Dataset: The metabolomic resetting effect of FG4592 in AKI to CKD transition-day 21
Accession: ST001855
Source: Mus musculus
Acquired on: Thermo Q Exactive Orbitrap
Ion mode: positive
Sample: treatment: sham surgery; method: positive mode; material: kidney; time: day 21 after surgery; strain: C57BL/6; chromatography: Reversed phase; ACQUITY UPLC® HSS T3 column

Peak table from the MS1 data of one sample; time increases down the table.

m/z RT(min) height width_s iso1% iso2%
183.0 12.21 2.7e6 102 - -
171.1 12.21 2.0e6 13 - -
196.0 12.21 1.9e6 178 - -
339.2 12.21 1.4e6 18 - -
284.3 12.21 1.1e6 24 - -
159.0 12.21 1.0e6 40 21 -
480.3 12.21 7.1e5 42 36 -
130.1 12.21 6.8e5 6 - -
340.3 12.21 5.8e5 13 - -
200.0 12.21 5.6e5 11 - -
199.2 12.21 5.6e5 10 - -
297.3 12.21 5.3e5 10 - -
143.1 12.21 4.9e5 6 - -
166.0 12.21 4.9e5 59 - -
141.1 12.21 4.8e5 6 - -
498.3 12.21 4.3e5 57 - -
583.3 12.21 3.6e5 46 29 -
206.1 12.21 3.1e5 6 - -
125.1 12.21 2.9e5 32 - -
299.1 12.21 2.8e5 54 - -
226.2 12.21 2.5e5 12 - -
116.1 12.23 3.0e6 219 - -
166.1 12.23 1.8e6 39 - -
90.1 12.23 1.4e6 8 - -
120.1 12.23 1.1e6 33 11 -
524.4 12.23 1.0e6 16 - -
89.5 12.23 9.3e5 8 - -
90.5 12.23 6.1e5 21 - -
151.1 12.23 5.6e5 28 - -
508.4 12.23 4.3e5 36 - -
214.0 12.23 4.0e5 179 - -
181.1 12.23 3.6e5 9 - -
185.1 12.23 2.9e5 16 - -
130.2 12.23 2.6e5 21 - -
337.3 12.23 2.6e5 12 - -
91.5 12.23 2.5e5 21 - -
286.3 12.23 2.5e5 15 - -
780.5 12.23 2.3e5 30 - -
140.0 12.26 2.0e6 12 - -
98.5 12.26 1.8e6 126 - -
448.3 12.26 1.2e6 6 - -
759.6 12.26 1.2e6 15 - -
111.1 12.26 7.5e5 6 - -
126.1 12.26 7.1e5 109 - -
98.1 12.26 4.3e5 13 - -
148.0 12.26 4.0e5 9 - -
813.7 12.26 2.6e5 19 - -
296.3 12.28 3.4e6 6 - -
111.5 12.28 1.0e6 29 - -
156.1 12.28 9.7e5 9 - -
199.2 12.28 7.4e5 9 - -
257.3 12.28 6.6e5 15 - -
128.1 12.28 4.3e5 10 - -
527.3 12.28 3.5e5 22 - -
263.2 12.28 3.0e5 22 - -
599.5 12.31 8.7e5 6 - -
480.3 12.31 6.4e5 9 40 -
193.1 12.31 5.6e5 18 - -
146.1 12.31 5.5e5 107 - -
150.1 12.31 5.0e5 7 - -
341.3 12.33 2.9e6 7 - -
342.3 12.33 1.2e6 4 - -
114.1 12.33 9.5e5 10 - -
391.3 12.33 9.1e5 71 - -
317.3 12.33 8.4e5 16 - -
123.1 12.33 7.7e5 10 - -
158.1 12.33 6.3e5 61 16 -
601.3 12.33 4.6e5 38 - -
121.1 12.33 4.0e5 12 - -
798.9 12.33 4.0e5 6 - -
133.5 12.33 3.5e5 10 - -
110.5 12.33 2.8e5 77 - -
168.1 12.33 2.8e5 25 - -
779.4 12.33 2.4e5 4 - -
112.0 12.35 3.4e6 18 - -
451.4 12.35 7.3e5 7 - -
338.2 12.35 6.2e5 9 - -
144.1 12.35 4.3e5 9 - -
125.1 12.35 3.1e5 13 - -
172.2 12.35 3.0e5 21 - -
814.7 12.35 2.7e5 10 - -
116.1 12.38 2.5e6 9 - -
186.2 12.38 2.2e6 10 - -
144.1 12.38 1.3e6 4 13 24
153.0 12.38 5.5e5 198 - -
482.4 12.38 5.1e5 53 - -
174.1 12.38 3.4e5 12 - -
119.1 12.38 3.1e5 20 - -
179.1 12.38 2.5e5 12 - -
154.1 12.38 2.4e5 7 - -
112.0 12.40 2.9e6 9 - -
526.3 12.40 1.4e6 18 - -
186.1 12.40 1.2e6 9 - -
141.1 12.40 4.9e5 15 - -
392.3 12.40 3.3e5 356 - -
784.6 12.40 2.5e5 9 - -
341.3 12.43 3.8e6 7 25 -
450.4 12.43 3.1e6 9 - -
132.1 12.43 2.8e6 7 - -
205.1 12.43 2.0e6 7 - -
570.3 12.43 6.6e5 15 32 -
138.1 12.43 4.4e5 13 - -
132.0 12.43 3.9e5 24 - -
140.1 12.43 3.4e5 6 - -
179.0 12.43 3.1e5 110 - -
228.2 12.43 3.1e5 6 - -
466.3 12.43 2.9e5 9 - -
263.2 12.43 2.5e5 12 - -
161.0 12.43 2.5e5 15 - -
282.3 12.43 2.2e5 26 - -
318.3 12.45 3.7e6 6 22 -
280.2 12.45 3.1e6 21 - -
219.2 12.45 1.7e6 6 16 -
339.2 12.45 9.4e5 4 - -
254.2 12.45 6.4e5 4 27 -
224.1 12.45 5.8e5 12 21 27
538.4 12.45 4.5e5 6 - -
760.6 12.45 4.3e5 13 - -
181.1 12.45 3.6e5 12 - -
182.1 12.45 2.0e5 9 - -
485.3 12.48 3.1e6 6 - -
467.3 12.48 3.1e6 6 30 -
697.3 12.48 2.7e6 6 39 -
236.2 12.48 1.1e6 4 - -
268.3 12.48 9.3e5 7 - -
130.1 12.48 7.2e5 34 - -
104.1 12.48 6.4e5 16 - -
508.4 12.48 6.1e5 37 - -
129.1 12.48 5.4e5 7 - -
147.0 12.48 5.0e5 12 - -
338.3 12.48 4.3e5 10 - -
98.1 12.48 3.6e5 17 - -
140.1 12.48 3.5e5 22 - -
99.5 12.48 3.2e5 43 - -
152.1 12.48 2.6e5 10 - -
318.3 12.50 2.5e6 13 34 -
343.3 12.50 9.5e5 4 - -
130.5 12.50 8.8e5 9 - -
300.3 12.50 8.3e5 6 - -
92.7 12.50 6.3e5 16 - -
107.1 12.50 5.5e5 27 - -
129.1 12.50 4.2e5 47 - -
460.3 12.50 4.0e5 7 - -
520.3 12.50 3.5e5 41 - -
308.2 12.50 2.6e5 9 - -
544.3 12.50 2.4e5 22 - -
164.1 12.50 2.2e5 27 - -
584.6 12.52 2.3e6 7 - -
582.6 12.52 1.6e6 13 - -
302.3 12.52 1.2e6 6 - -
156.1 12.52 1.2e6 19 - -
84.1 12.52 9.9e5 74 - -
120.0 12.52 8.9e5 37 11 24
150.1 12.52 7.8e5 30 - -
88.1 12.52 7.3e5 58 - -
147.0 12.52 4.5e5 7 - -
299.2 12.52 3.7e5 6 - -
570.4 12.52 3.5e5 10 - -
131.5 12.55 3.8e6 25 - -
546.3 12.55 3.0e6 12 11 5
132.1 12.55 2.7e6 6 7 -
205.1 12.55 2.3e6 93 12 -
101.1 12.55 2.2e6 62 - -
524.4 12.55 1.8e6 29 - -
224.0 12.55 1.6e6 64 - -
400.3 12.55 1.5e6 9 - -
546.4 12.55 1.4e6 19 24 11
114.1 12.55 1.3e6 18 - -
110.5 12.55 1.2e6 124 - -
89.5 12.55 1.0e6 10 - -
547.3 12.55 1.0e6 10 15 -
114.0 12.55 9.4e5 49 - -
229.2 12.55 7.8e5 10 - -
135.1 12.55 7.2e5 7 - -
123.1 12.55 6.7e5 6 - -
144.1 12.55 5.9e5 13 - -
277.2 12.55 5.7e5 6 - -
114.1 12.55 4.7e5 44 - -
186.1 12.55 4.6e5 7 - -
185.1 12.55 4.2e5 6 - -
237.2 12.55 3.9e5 12 - -
213.6 12.55 3.5e5 6 - -
106.1 12.55 3.4e5 223 - -
234.1 12.55 3.1e5 9 - -
175.1 12.55 2.9e5 9 - -
337.2 12.55 2.8e5 7 - -
140.1 12.55 2.6e5 12 - -
153.1 12.55 2.5e5 13 - -
193.1 12.55 2.5e5 7 - -
169.1 12.55 2.2e5 27 - -
102.1 12.57 2.0e6 7 - -
522.3 12.57 4.7e5 15 - -
200.1 12.57 4.6e5 7 - -
92.7 12.57 4.5e5 10 - -
780.5 12.57 4.3e5 17 - -
112.5 12.57 4.0e5 37 - -
154.1 12.57 3.6e5 52 - -
260.2 12.57 3.0e5 7 - -
214.1 12.57 2.8e5 10 - -
250.2 12.60 2.4e6 9 15 -
526.3 12.60 1.5e6 13 - -
120.1 12.60 1.1e6 7 - -
158.2 12.60 9.8e5 6 - -
223.1 12.60 4.4e5 15 - -
160.1 12.60 4.0e5 22 - -
787.7 12.60 3.1e5 26 30 -
102.1 12.62 2.4e6 15 - -
90.1 12.62 1.6e6 21 - -
193.2 12.62 1.1e6 7 - -
270.3 12.62 1.0e6 6 21 -
211.2 12.62 8.5e5 9 - -
199.2 12.62 8.0e5 22 - -
268.3 12.62 6.6e5 6 - -
111.1 12.62 6.4e5 34 - -
151.1 12.62 5.4e5 16 - -
132.1 12.65 2.9e6 6 - -
258.3 12.65 1.8e6 6 - -
354.3 12.65 1.7e6 9 - -
192.1 12.65 1.1e6 9 - -
123.1 12.65 9.3e5 16 - -
175.1 12.65 7.4e5 8 21 -
144.1 12.65 6.3e5 98 - -
396.2 12.65 5.5e5 6 - -
525.4 12.65 4.6e5 43 - -
141.1 12.65 4.3e5 8 - -
185.1 12.65 3.8e5 16 - -
149.1 12.65 3.1e5 26 - -
827.4 12.67 3.5e6 5 - -
681.3 12.67 2.9e6 5 - -
451.3 12.67 2.2e6 5 - -
469.3 12.67 2.0e6 5 28 -
137.0 12.67 1.7e6 12 - -
441.3 12.67 1.6e6 5 - -
128.1 12.67 1.0e6 32 - -
120.1 12.67 1.0e6 12 - -
102.1 12.67 1.0e6 29 - -
339.2 12.67 6.5e5 9 - -
131.1 12.67 6.3e5 50 - -
110.5 12.67 2.9e5 24 - -
179.1 12.67 2.4e5 37 - -
155.1 12.67 2.2e5 40 - -
130.5 12.70 8.9e5 18 - -
199.2 12.70 6.7e5 32 - -
130.1 12.70 6.5e5 13 - -
138.1 12.70 3.4e5 10 - -
206.1 12.70 3.0e5 6 - -
119.1 12.70 3.0e5 35 - -
356.4 12.70 2.8e5 21 - -
130.1 12.70 2.7e5 10 - -
125.1 12.70 2.2e5 13 - -
89.5 12.72 1.1e6 13 - -
132.0 12.72 5.1e5 6 - -
158.1 12.72 5.0e5 19 - -
195.1 12.72 4.1e5 7 24 -
223.2 12.72 3.0e5 12 - -
183.1 12.72 2.3e5 13 - -
296.2 12.75 3.7e6 6 - -
278.2 12.75 1.8e6 4 14 -
302.3 12.75 1.6e6 9 - -
295.2 12.75 1.5e6 7 - -
114.1 12.75 1.0e6 12 - -
181.1 12.75 9.5e5 6 - -
284.3 12.75 5.2e5 16 - -
129.1 12.75 5.2e5 18 - -
784.6 12.75 5.1e5 18 - -
395.4 12.75 4.8e5 38 - -
112.5 12.75 4.1e5 9 - -
391.8 12.75 2.1e5 7 - -
268.3 12.77 2.5e6 9 19 -
272.3 12.77 1.7e6 4 - -
526.3 12.77 1.7e6 12 - -
228.2 12.77 1.6e6 6 - -
140.1 12.77 5.6e5 12 - -
180.1 12.77 3.6e5 7 - -
139.0 12.77 3.4e5 16 - -
168.0 12.77 3.3e5 12 - -
209.2 12.77 2.9e5 10 - -
174.1 12.77 2.7e5 34 - -
134.1 12.77 2.6e5 43 - -
297.2 12.80 1.5e6 9 - -
330.3 12.80 1.1e6 9 - -
130.1 12.80 6.9e5 22 - -
389.2 12.80 4.8e5 7 - -
351.2 12.80 3.2e5 16 - -
206.1 12.80 3.0e5 35 - -
102.1 12.82 2.1e6 6 - -
159.0 12.82 1.4e6 35 18 -
295.2 12.82 1.1e6 32 - -
130.1 12.82 6.6e5 6 - -
223.1 12.82 4.4e5 7 - -
194.1 12.82 3.8e5 6 - -
416.2 12.82 3.4e5 6 - -
185.1 12.82 2.9e5 13 - -
172.1 12.82 2.2e5 25 - -
113.0 12.85 1.5e6 4 - -
326.2 12.85 1.3e6 4 - -
104.1 12.85 1.0e6 29 - -
170.0 12.85 5.2e5 56 - -
544.3 12.85 3.6e5 18 - -
337.3 12.85 3.3e5 15 - -
118.1 12.87 3.1e6 50 - -
759.6 12.87 2.7e6 25 36 -
132.1 12.87 2.7e6 7 11 -
137.0 12.87 1.7e6 21 - -
310.3 12.87 8.7e5 4 - -
296.6 12.87 7.7e5 18 25 -
199.2 12.87 7.2e5 14 - -
534.3 12.87 6.0e5 13 - -
525.4 12.87 4.5e5 21 - -
462.3 12.87 3.9e5 7 - -
555.3 12.87 3.8e5 25 - -
440.3 12.87 3.7e5 18 - -
573.3 12.87 3.4e5 24 - -
644.4 12.87 2.8e5 22 - -
523.8 12.87 2.8e5 9 - -
509.3 12.87 2.7e5 13 - -
296.1 12.89 2.8e6 13 - -
464.3 12.89 2.0e6 22 26 -
330.3 12.89 1.7e6 10 25 -
342.3 12.89 1.6e6 15 - -
346.3 12.89 1.5e6 7 - -
270.3 12.89 1.1e6 6 13 -
306.2 12.89 1.1e6 15 32 -
255.2 12.89 6.4e5 12 - -
318.7 12.89 5.7e5 15 - -
129.1 12.89 5.4e5 12 - -
112.5 12.89 4.4e5 22 - -
151.1 12.89 4.4e5 14 - -
402.3 12.89 4.4e5 12 - -
125.1 12.89 2.7e5 22 - -
306.7 12.89 2.7e5 13 - -
152.1 12.89 2.3e5 13 - -
225.2 12.92 3.5e6 4 10 -
286.3 12.92 2.3e6 6 - -
272.3 12.92 2.2e6 7 18 -
166.1 12.92 1.9e6 28 19 -
144.1 12.92 1.5e6 88 - -
991.7 12.92 7.8e5 9 65 -
126.1 12.92 5.5e5 22 - -
143.0 12.92 4.7e5 25 - -
524.8 12.92 3.7e5 12 - -
194.1 12.92 2.9e5 6 - -
798.6 12.92 2.9e5 7 - -
596.3 12.92 2.6e5 13 - -
124.1 12.92 2.4e5 10 - -
412.3 12.94 3.5e6 6 24 -
434.4 12.94 2.5e6 7 27 -
317.7 12.94 1.4e6 16 - -
120.1 12.94 1.2e6 33 - -
456.4 12.94 7.9e5 6 - -
395.4 12.94 7.0e5 39 30 -
506.4 12.94 6.1e5 15 - -
527.3 12.94 5.4e5 48 - -
150.1 12.94 5.2e5 7 - -
107.1 12.94 5.0e5 43 - -
146.1 12.94 5.0e5 47 - -
200.0 12.94 4.5e5 99 - -
785.6 12.94 3.6e5 21 - -
237.2 12.94 3.2e5 31 - -
573.5 12.94 3.2e5 19 - -
179.1 12.94 2.6e5 12 - -
591.3 12.94 2.1e5 15 - -
102.1 12.97 2.2e6 15 - -
113.0 12.97 1.7e6 12 - -
262.3 12.97 1.6e6 6 19 -
90.5 12.97 1.1e6 9 - -
84.1 12.97 8.1e5 9 - -
523.3 12.97 6.2e5 16 - -
158.1 12.97 5.5e5 16 - -
160.1 12.97 3.3e5 13 - -
818.7 12.97 2.9e5 6 - -
140.0 12.99 3.9e6 7 - -
302.3 12.99 2.3e6 6 - -
111.5 12.99 1.6e6 51 - -
401.4 12.99 1.2e6 6 - -
109.0 12.99 9.5e5 28 - -
468.3 12.99 6.5e5 12 - -
219.1 12.99 5.9e5 7 - -
254.2 12.99 4.2e5 7 - -
182.0 12.99 2.1e5 27 - -
336.3 13.01 3.5e6 9 - -
336.6 13.01 2.5e6 7 - -
360.3 13.01 1.3e6 9 - -
300.3 13.01 1.1e6 6 - -
503.9 13.01 9.7e5 6 - -
102.1 13.01 6.0e5 6 - -
194.1 13.01 3.6e5 8 - -
228.0 13.01 3.3e5 38 - -
488.5 13.01 2.5e5 22 - -
520.3 13.01 2.1e5 9 - -
432.2 13.04 1.5e6 9 - -
171.1 13.04 1.5e6 9 - -
137.0 13.04 1.5e6 18 - -
84.1 13.04 1.3e6 5 - -
570.3 13.04 9.9e5 13 32 28
336.9 13.04 9.4e5 10 - -
339.2 13.04 9.1e5 7 - -
114.1 13.04 7.9e5 6 16 -
228.2 13.04 7.0e5 7 - -
817.7 13.04 6.3e5 23 - -
